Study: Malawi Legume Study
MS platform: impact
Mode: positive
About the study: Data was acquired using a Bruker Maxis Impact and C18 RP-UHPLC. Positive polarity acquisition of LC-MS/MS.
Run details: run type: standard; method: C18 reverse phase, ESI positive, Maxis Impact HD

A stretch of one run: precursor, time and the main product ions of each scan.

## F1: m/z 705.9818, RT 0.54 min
105.0321 (6)
333.8814 (7)
343.1630 (7)
344.9946 (7)
351.0283 (6)
365.1302 (35)
409.8004 (5)
435.9787 (6)
439.5257 (6)
460.8505 (5)
498.8037 (5)
508.9325 (5)
525.0549 (5)
580.9752 (6)
583.9166 (6)
596.0553 (8)
602.0226 (20)
613.9872 (6)
619.9731 (7)
622.0268 (23)
637.9714 (5)
644.0080 (50)
644.0587 (7)
644.9993 (8)
685.9620 (6)
687.7015 (6)
688.2616 (6)
705.9821 (100)

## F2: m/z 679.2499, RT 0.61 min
337.1029 (52)
338.1056 (12)
339.1098 (4)
365.1354 (100)
366.1395 (22)
622.0318 (2)

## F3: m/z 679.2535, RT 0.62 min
337.1042 (47)
338.1087 (12)
339.1047 (2)
365.1348 (100)
366.1406 (16)

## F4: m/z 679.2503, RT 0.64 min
337.1035 (46)
338.1088 (11)
365.1364 (100)
366.1384 (24)
367.1388 (2)

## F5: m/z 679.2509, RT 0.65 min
337.1046 (66)
338.1066 (10)
365.0632 (2)
365.1357 (100)
366.1403 (25)
367.1399 (3)

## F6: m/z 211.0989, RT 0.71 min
79.0604 (7)
81.9499 (5)
95.0826 (6)
105.0328 (40)
127.0802 (8)
131.0515 (8)
137.0393 (6)
138.1096 (4)
149.0133 (10)
149.0600 (100)
150.0585 (17)
151.0347 (11)
161.9959 (4)
162.9696 (4)
165.0954 (8)
165.1164 (4)
181.0538 (4)
182.9989 (5)
183.9813 (5)
186.9674 (5)
188.9965 (4)
190.0059 (8)
207.0239 (4)

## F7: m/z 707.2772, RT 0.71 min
82.9444 (5)
84.9572 (5)
238.9872 (6)
240.9054 (5)
243.0781 (8)
338.1108 (9)
342.0876 (5)
348.1135 (13)
365.0876 (5)
365.1348 (100)
366.1401 (21)
389.9681 (5)
390.9204 (5)
391.2164 (7)
400.8768 (5)
409.9599 (5)
473.9250 (7)
484.1297 (5)
492.0985 (5)
540.0032 (5)
602.0239 (12)
609.0271 (5)
619.6085 (6)
640.9905 (5)
644.0145 (7)
645.0087 (5)
659.9768 (7)
685.9875 (8)

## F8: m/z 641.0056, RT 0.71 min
105.0183 (13)
149.0583 (56)
154.1216 (14)
195.0505 (17)
248.9775 (16)
270.8974 (25)
274.9172 (14)
282.0841 (42)
290.9113 (21)
292.9361 (17)
315.1282 (17)
334.0966 (40)
337.0945 (20)
365.1393 (30)
405.0183 (16)
445.0322 (23)
455.9912 (14)
457.0066 (18)
477.9815 (17)
521.0110 (19)
539.9912 (17)
565.4240 (19)
602.0236 (41)
603.0283 (20)
635.9976 (20)
636.8128 (14)
637.9818 (17)
641.0131 (100)

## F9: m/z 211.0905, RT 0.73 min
105.0111 (4)
105.0319 (48)
127.0072 (8)
147.1165 (7)
148.0503 (8)
149.0598 (100)
150.0609 (15)
151.0394 (6)
153.0908 (6)
154.0725 (7)
156.9765 (6)
159.0858 (5)
171.0299 (5)
183.0142 (4)
184.9255 (6)
185.9680 (5)
186.9925 (4)
189.0179 (6)
195.1205 (6)
197.0156 (6)
208.0405 (4)
211.0899 (14)

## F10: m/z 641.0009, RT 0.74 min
170.9917 (30)
216.9850 (24)
227.9213 (20)
251.7425 (25)
252.9174 (21)
253.9501 (21)
270.9983 (25)
282.0742 (22)
285.1686 (19)
291.9484 (28)
307.9519 (21)
308.9854 (23)
337.1065 (69)
337.9326 (21)
341.1019 (20)
399.0206 (30)
417.0678 (20)
483.0549 (27)
519.9588 (26)
526.9068 (21)
527.0210 (20)
550.5600 (20)
582.0121 (31)
597.9620 (21)
602.0231 (93)
603.0067 (21)
619.9658 (25)
641.0012 (100)

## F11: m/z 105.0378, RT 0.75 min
77.0392 (52)
81.0152 (33)
86.0622 (43)
90.0206 (46)
95.0487 (100)

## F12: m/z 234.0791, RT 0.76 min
99.9846 (75)
105.0325 (85)
106.0346 (37)
117.0249 (33)
119.0456 (40)
121.1034 (28)
126.0961 (50)
127.1020 (40)
128.9838 (28)
134.9729 (53)
156.9289 (77)
158.9205 (53)
168.9321 (35)
181.9449 (37)
189.1647 (53)
197.0136 (78)
199.0170 (28)
206.9136 (42)
207.9655 (33)
234.0805 (100)

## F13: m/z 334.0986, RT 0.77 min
105.0332 (7)
149.0591 (100)
150.0629 (17)
334.0946 (4)

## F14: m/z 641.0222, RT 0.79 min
105.0325 (37)
149.0586 (100)
228.9064 (31)
242.9200 (37)
261.0056 (28)
262.9467 (40)
282.0911 (40)
298.2213 (38)
315.0846 (36)
323.0477 (41)
329.1642 (29)
330.9339 (35)
332.1373 (40)
334.0916 (49)
339.1222 (29)
349.0002 (38)
354.9428 (37)
365.1344 (59)
383.1724 (31)
384.9492 (33)
391.0921 (40)
418.9390 (35)
426.4555 (35)
434.0110 (50)
497.8944 (40)
516.0467 (55)
582.0091 (33)
602.0196 (97)

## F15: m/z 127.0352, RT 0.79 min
81.0338 (3)
82.0344 (3)
83.0866 (4)
84.9609 (24)
99.0446 (5)
102.9745 (7)
108.0326 (3)
109.0313 (3)
110.0619 (3)
110.9757 (2)
120.9758 (5)
121.0393 (6)
121.9685 (3)
127.0384 (100)

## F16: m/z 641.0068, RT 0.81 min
163.0300 (15)
233.0603 (14)
245.9315 (17)
265.9418 (27)
274.0544 (17)
282.0866 (20)
303.1513 (18)
315.1205 (17)
318.0026 (22)
330.0863 (20)
334.1107 (26)
337.1051 (48)
338.9234 (15)
365.1270 (33)
365.9484 (15)
388.8718 (17)
407.0684 (17)
431.1118 (14)
432.7616 (24)
471.1185 (22)
495.1989 (15)
506.5620 (16)
521.9584 (14)
537.0046 (14)
563.0079 (15)
602.0229 (30)
622.0232 (14)
641.0082 (100)

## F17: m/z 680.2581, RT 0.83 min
243.0976 (2)
337.1035 (60)
338.1056 (11)
339.1114 (2)
365.1344 (100)
366.1381 (23)
367.1436 (4)
622.0430 (2)

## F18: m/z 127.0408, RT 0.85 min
81.0380 (7)
81.0735 (5)
84.9612 (25)
102.9712 (10)
104.9656 (6)
108.0455 (4)
114.9688 (5)
118.8809 (8)
127.0387 (100)

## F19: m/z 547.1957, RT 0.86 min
156.1369 (2)
167.0802 (2)
233.0790 (13)
234.0390 (4)
235.0818 (2)
246.0612 (6)
303.0331 (4)
333.2081 (4)
336.7603 (2)
337.0443 (5)
337.1052 (100)
338.1064 (35)
339.1172 (4)
342.8955 (2)
350.9727 (3)
399.0716 (3)
401.2045 (3)
405.0424 (3)
411.9804 (2)
445.1331 (3)
463.0158 (2)
465.0748 (3)
469.0475 (4)
473.3146 (3)
495.9379 (2)
501.5848 (3)
512.1381 (3)
512.9135 (4)

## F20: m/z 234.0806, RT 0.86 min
102.9712 (25)
105.0326 (69)
116.9943 (14)
144.9588 (25)
149.0197 (34)
159.0407 (19)
169.9342 (25)
173.0420 (25)
176.1020 (14)
179.0235 (19)
183.0104 (16)
193.9307 (18)
194.9475 (19)
197.0143 (51)
201.9261 (15)
217.1448 (18)
234.0834 (100)

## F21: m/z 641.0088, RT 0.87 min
246.9247 (22)
267.9670 (20)
270.9140 (25)
273.9743 (26)
283.0256 (21)
295.0141 (19)
297.1675 (22)
325.2625 (20)
332.1059 (36)
334.1001 (21)
337.1105 (21)
360.7595 (22)
365.1363 (27)
402.9294 (21)
448.0522 (25)
451.2316 (25)
457.9638 (27)
459.2009 (21)
518.0061 (28)
518.9938 (21)
542.0182 (21)
562.0529 (20)
598.4501 (23)
602.0301 (100)
603.0320 (37)
609.9902 (25)
630.9937 (30)
641.0050 (39)

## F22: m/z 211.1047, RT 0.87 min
84.9625 (9)
95.0836 (6)
105.0324 (40)
106.0395 (7)
143.9965 (5)
149.0604 (100)
150.0602 (16)
159.0638 (5)
163.0747 (4)
184.9253 (3)
193.1201 (3)
198.1142 (10)
201.0041 (6)
201.0951 (6)
205.0006 (4)

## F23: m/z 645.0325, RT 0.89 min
145.0074 (8)
149.0592 (100)
150.0328 (9)
150.0629 (20)
160.9712 (8)
161.9898 (6)
177.0227 (7)
252.9286 (6)
273.1823 (7)
274.9241 (6)
315.0938 (10)
315.1179 (13)
317.9994 (8)
332.1591 (8)
333.6693 (6)
334.1003 (9)
337.0988 (25)
344.8965 (6)
357.8883 (9)
365.1287 (10)
366.1450 (11)
407.0245 (8)
475.1115 (8)
482.9223 (9)
521.9993 (6)
525.8771 (6)
545.4036 (10)
582.0158 (8)

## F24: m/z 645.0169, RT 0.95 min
149.0598 (100)
150.0612 (15)
164.9200 (10)
205.9841 (11)
209.8873 (16)
253.9713 (12)
282.0797 (22)
295.8877 (16)
300.9221 (11)
308.1153 (15)
315.1217 (27)
334.0922 (25)
337.1025 (32)
338.1115 (13)
365.1342 (18)
411.8329 (12)
441.0778 (12)
449.2462 (11)
480.9665 (13)
488.0493 (10)
505.9014 (11)
515.0489 (10)
597.5377 (12)
602.0265 (15)
602.9879 (10)
641.5012 (13)
641.9956 (13)
645.0169 (61)

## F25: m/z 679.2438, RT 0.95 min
337.0687 (4)
337.1048 (50)
338.1055 (11)
339.1065 (3)
365.1358 (100)
366.1382 (23)
367.1474 (4)

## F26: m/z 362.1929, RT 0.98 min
105.0330 (8)
106.0347 (3)
127.8827 (3)
149.0267 (4)
149.0614 (4)
162.9815 (5)
163.0748 (100)
164.0759 (22)
167.1093 (3)
229.0029 (4)
230.9762 (3)
253.0130 (3)
256.0168 (3)
274.8329 (3)
281.1194 (3)
300.0222 (4)
301.1753 (2)
315.1641 (3)
323.8642 (3)
334.0971 (3)
337.1903 (3)
360.2194 (3)

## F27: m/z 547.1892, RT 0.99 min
207.9579 (3)
233.0788 (14)
271.0854 (3)
309.1259 (2)
337.1052 (100)
338.1078 (12)
339.1104 (3)
411.0327 (2)
411.9933 (3)
429.4330 (2)
501.5638 (4)
534.9034 (2)

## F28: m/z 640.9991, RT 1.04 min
125.9831 (13)
149.0370 (14)
149.0601 (20)
210.9189 (11)
251.0779 (12)
258.9046 (12)
282.0856 (15)
287.9506 (28)
288.9845 (16)
319.0143 (13)
327.9506 (11)
334.0944 (15)
336.1229 (13)
337.1168 (25)
365.1347 (32)
379.0555 (11)
393.9659 (11)
426.9953 (11)
451.0258 (13)
455.9907 (28)
476.8932 (13)
514.1081 (11)
540.0246 (12)
561.9668 (11)
562.0117 (21)
575.8267 (11)
602.0206 (43)
641.0027 (100)

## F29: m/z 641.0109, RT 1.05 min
149.0296 (13)
149.0571 (23)
203.0866 (21)
210.9026 (17)
215.0168 (27)
230.9205 (15)
232.9827 (16)
247.0008 (14)
282.0847 (33)
295.1547 (15)
304.0945 (17)
334.0514 (17)
337.1024 (23)
365.1336 (20)
368.9916 (16)
399.0716 (19)
423.9262 (17)
434.0459 (21)
440.0809 (17)
455.1308 (20)
455.9844 (17)
496.9341 (17)
538.0561 (18)
561.8657 (17)
597.9328 (16)
602.0269 (100)
635.9673 (21)
641.0054 (73)

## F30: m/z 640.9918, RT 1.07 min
149.0613 (66)
182.0208 (26)
215.0135 (21)
216.0253 (19)
248.9193 (13)
248.9829 (14)
249.9281 (13)
264.9577 (18)
274.9410 (14)
292.0100 (15)
293.1242 (18)
326.9853 (14)
331.1048 (19)
333.9486 (13)
339.2024 (18)
396.6729 (14)
406.9897 (13)
416.9626 (13)
454.0001 (18)
487.5508 (16)
493.1442 (26)
517.9999 (22)
569.0427 (19)
585.8624 (13)
602.0166 (29)
603.0261 (50)
622.0399 (24)
640.9954 (100)
